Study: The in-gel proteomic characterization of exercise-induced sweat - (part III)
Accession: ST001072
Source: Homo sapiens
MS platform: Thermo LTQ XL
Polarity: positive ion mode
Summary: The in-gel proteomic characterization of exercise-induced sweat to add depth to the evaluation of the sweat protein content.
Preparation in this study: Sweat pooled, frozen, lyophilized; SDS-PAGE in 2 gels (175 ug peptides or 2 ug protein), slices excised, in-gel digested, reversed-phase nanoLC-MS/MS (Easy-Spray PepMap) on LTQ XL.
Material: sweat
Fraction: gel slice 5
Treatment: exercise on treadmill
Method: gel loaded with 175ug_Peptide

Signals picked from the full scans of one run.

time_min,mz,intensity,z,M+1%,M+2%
45.79,1143.098,3.8e5,1,13,-
45.79,1008.545,3.8e5,2,94,-
45.79,551.257,3.6e5,1,22,-
45.79,1045.565,3.5e5,1,43,-
45.79,1201.691,3.2e5,1,60,17
45.79,1110.586,3.0e5,2,72,-
45.79,1110.839,2.9e5,2,73,-
45.79,1112.383,2.7e5,-,-,-
45.79,932.480,2.6e5,1,37,-
45.79,1142.847,2.3e5,2,103,-
45.79,1120.565,2.2e5,1,48,22
45.79,664.342,2.1e5,1,31,-
45.79,758.416,2.1e5,1,35,-
45.79,437.215,2.0e5,-,-,-
45.79,1143.599,1.6e5,-,-,-
45.79,1314.776,1.5e5,1,67,33
45.79,1177.586,1.5e5,1,70,24
45.79,666.285,1.4e5,1,20,-
45.79,951.031,1.4e5,2,96,-
45.79,836.496,1.3e5,1,56,-
45.79,894.009,1.3e5,1,45,-
45.79,409.220,1.3e5,-,-,-
45.79,1138.595,1.3e5,2,109,-
45.79,714.433,1.2e5,2,76,-
45.79,1109.780,1.1e5,1,44,-
45.79,850.443,1.1e5,1,44,-
45.79,1110.382,1.1e5,-,-,-
45.79,590.326,1.1e5,1,19,-
45.79,1291.630,9.7e4,1,38,-
45.79,845.448,9.3e4,1,51,-
45.79,1558.901,9.3e4,-,-,-
45.79,1035.811,9.2e4,-,-,-
45.79,661.363,8.9e4,-,-,-
45.79,1110.337,8.5e4,-,-,-
45.79,1116.584,8.4e4,-,-,-
45.79,1427.860,8.3e4,1,78,-
45.79,458.188,8.1e4,-,-,-
45.79,1035.561,7.9e4,2,107,-
45.79,1109.580,7.4e4,-,-,-
45.79,1065.087,7.2e4,2,207,-
45.79,1251.007,7.2e4,1,49,-
45.79,523.262,7.0e4,-,-,-
45.79,1067.821,7.0e4,-,-,-
45.79,1143.912,6.9e4,3,184,-
45.79,1116.784,6.9e4,-,-,-
45.79,958.835,6.8e4,-,-,-
45.79,1138.344,6.6e4,2,148,-
45.79,1110.899,6.5e4,-,-,-
45.79,1109.379,6.4e4,-,-,-
45.79,639.419,6.4e4,-,-,-
45.79,1096.583,6.2e4,2,107,-
45.79,636.347,6.2e4,1,38,-
45.79,1106.832,6.1e4,-,-,-
45.79,489.278,6.0e4,-,-,-
45.79,1390.477,5.8e4,2,147,-
45.79,657.891,5.8e4,2,58,-
45.79,1201.143,5.7e4,2,137,-
45.79,1096.332,5.4e4,2,141,-
45.79,1139.845,5.4e4,-,-,-
45.79,1258.665,5.4e4,1,38,-
45.79,430.157,5.4e4,-,-,-
45.79,1003.797,5.3e4,2,95,-
45.79,560.785,5.1e4,2,81,-
45.79,1420.671,5.0e4,1,99,-
45.79,526.335,4.8e4,-,-,-
45.79,1116.112,4.8e4,-,-,-
45.79,1251.677,4.8e4,-,-,-
45.79,1296.975,4.7e4,-,-,-
45.79,1134.589,4.7e4,-,-,-
45.79,480.220,4.7e4,-,-,-
45.79,765.353,4.6e4,-,-,-
45.79,429.173,4.4e4,-,-,-
45.79,1297.309,4.4e4,-,-,-
45.79,1170.869,4.2e4,-,-,-
45.79,1437.248,4.2e4,1,110,-
45.79,1137.679,4.0e4,1,67,-
45.79,1259.166,4.0e4,-,-,-
45.79,1338.394,4.0e4,-,-,-
45.79,1036.311,3.9e4,-,-,-
45.79,438.173,3.8e4,-,-,-
45.79,1111.233,3.8e4,-,-,-
45.79,376.194,3.8e4,-,-,-
45.79,1000.620,3.8e4,-,-,-
45.79,359.171,3.8e4,-,-,-
45.79,1503.876,3.8e4,-,-,-
45.79,1289.369,3.7e4,-,-,-
45.79,1390.226,3.7e4,2,250,-
45.79,740.467,3.6e4,-,-,-
45.79,496.264,3.6e4,-,-,-
45.79,413.251,3.6e4,-,-,-
45.79,861.411,3.5e4,-,-,-
45.79,514.342,3.5e4,-,-,-
45.79,601.349,3.5e4,2,45,-
45.79,627.427,3.4e4,-,-,-
45.79,1275.178,3.4e4,-,-,-
45.79,1000.030,3.4e4,-,-,-
45.79,1338.059,3.4e4,-,-,-
45.79,1106.084,3.3e4,-,-,-
45.79,506.236,3.2e4,-,-,-
45.79,963.528,3.2e4,-,-,-
45.79,990.612,3.2e4,-,-,-
45.79,762.342,3.2e4,-,-,-
45.79,959.168,3.1e4,-,-,-
45.79,1343.205,3.1e4,2,158,-
45.79,1332.200,3.1e4,-,-,-
45.79,1560.905,3.1e4,-,-,-
45.79,1110.230,3.0e4,-,-,-
45.79,1173.640,3.0e4,-,-,-
45.79,412.147,3.0e4,-,-,-
45.79,1107.980,3.0e4,-,-,-
45.79,1010.551,2.9e4,-,-,-
45.79,927.654,2.8e4,-,-,-
45.79,473.214,2.8e4,-,-,-
45.79,786.488,2.8e4,-,-,-
45.79,1172.121,2.8e4,-,-,-
45.79,1067.567,2.8e4,2,207,-
45.79,390.690,2.8e4,-,-,-
45.79,1181.941,2.7e4,3,121,-
45.79,1109.178,2.7e4,-,-,-
45.79,644.279,2.5e4,-,-,-
45.79,1389.221,2.5e4,-,-,-
45.79,1072.884,2.4e4,-,-,-
45.79,498.340,2.4e4,-,-,-
45.79,1566.848,2.3e4,-,-,-
45.79,1064.318,2.3e4,-,-,-
45.79,838.000,2.3e4,-,-,-
45.79,801.491,2.3e4,-,-,-
45.79,1194.612,2.1e4,-,-,-
45.79,853.552,1.9e4,-,-,-
45.79,1396.472,1.9e4,-,-,-
45.79,1137.909,1.9e4,-,-,-
45.79,1429.234,1.8e4,-,-,-
45.79,589.296,1.8e4,-,-,-
45.79,1694.888,1.6e4,1,117,-
45.79,1032.056,1.6e4,-,-,-
45.95,1220.284,3.2e4,3,180,-
45.95,924.818,2.6e4,-,-,-
45.95,1147.098,2.4e4,-,-,-
45.95,1171.119,2.3e4,-,-,-
45.95,711.341,1.7e4,-,-,-
45.95,1146.846,1.4e4,-,-,-
45.95,1117.184,1.3e4,-,-,-
46.10,1119.186,1.5e4,-,-,-
46.10,1092.326,1.5e4,-,-,-
46.26,1118.382,3.5e4,-,-,-
46.26,1118.583,3.2e4,-,-,-
46.26,1118.983,2.9e4,-,-,-
46.41,897.444,1.5e4,-,-,-
46.88,359.029,1.5e4,-,-,-
46.88,1225.145,1.3e4,-,-,-
47.05,1068.822,1.4e4,-,-,-
47.21,871.432,3.2e4,1,41,-
47.21,1201.376,2.6e4,2,116,-
47.21,1119.584,1.8e4,-,-,-
47.21,1141.101,1.7e4,-,-,-
47.68,1118.382,5.6e4,1,26,-
47.68,1037.543,4.1e4,1,55,-
47.68,1118.182,2.0e4,-,-,-
47.68,359.172,1.3e4,-,-,-
47.83,1201.622,2.3e4,-,-,-
47.83,1243.146,1.9e4,2,77,-
47.99,401.240,2.2e4,-,-,-
47.99,1179.867,1.4e4,-,-,-
47.99,1127.079,1.3e4,-,-,-
54.99,1112.784,1.5e4,-,-,-
55.52,393.298,1.4e4,-,-,-
55.64,383.241,2.0e4,1,29,-
56.16,455.226,1.9e4,1,14,-
56.42,427.246,2.1e4,1,27,-
56.82,353.248,1.5e5,1,20,-
56.82,429.262,1.4e5,1,22,-
56.82,424.306,6.2e4,1,20,-
56.82,371.259,4.5e4,1,28,-
56.82,389.269,4.0e4,-,-,-
56.82,445.227,1.5e4,-,-,-
56.96,455.226,2.6e4,1,16,-
56.96,435.236,2.0e4,-,-,-
57.10,407.280,1.4e4,-,-,-
57.63,351.263,1.4e4,-,-,-
57.76,657.236,3.3e4,1,32,-
57.92,669.332,3.0e4,1,26,-
57.92,1168.598,1.3e4,1,43,-
58.00,455.225,2.5e4,1,26,-
58.00,351.215,1.6e4,-,-,-
58.00,383.241,1.5e4,-,-,-
58.13,842.510,4.7e4,1,36,-
58.13,771.473,2.1e4,-,-,-
58.13,353.230,1.7e4,-,-,-
58.13,555.242,1.6e4,-,-,-
58.13,1037.543,1.6e4,1,43,-
58.13,369.225,1.5e4,-,-,-
58.13,1083.652,1.4e4,-,-,-
58.13,871.434,1.4e4,-,-,-
58.42,355.264,4.2e6,-,-,-
58.42,371.259,8.8e4,1,22,-
58.56,393.287,2.7e5,-,-,-
58.56,376.271,1.3e4,-,-,-
58.70,475.365,2.2e4,1,26,-
58.85,454.317,1.3e4,-,-,-
59.31,625.392,7.5e4,1,36,-
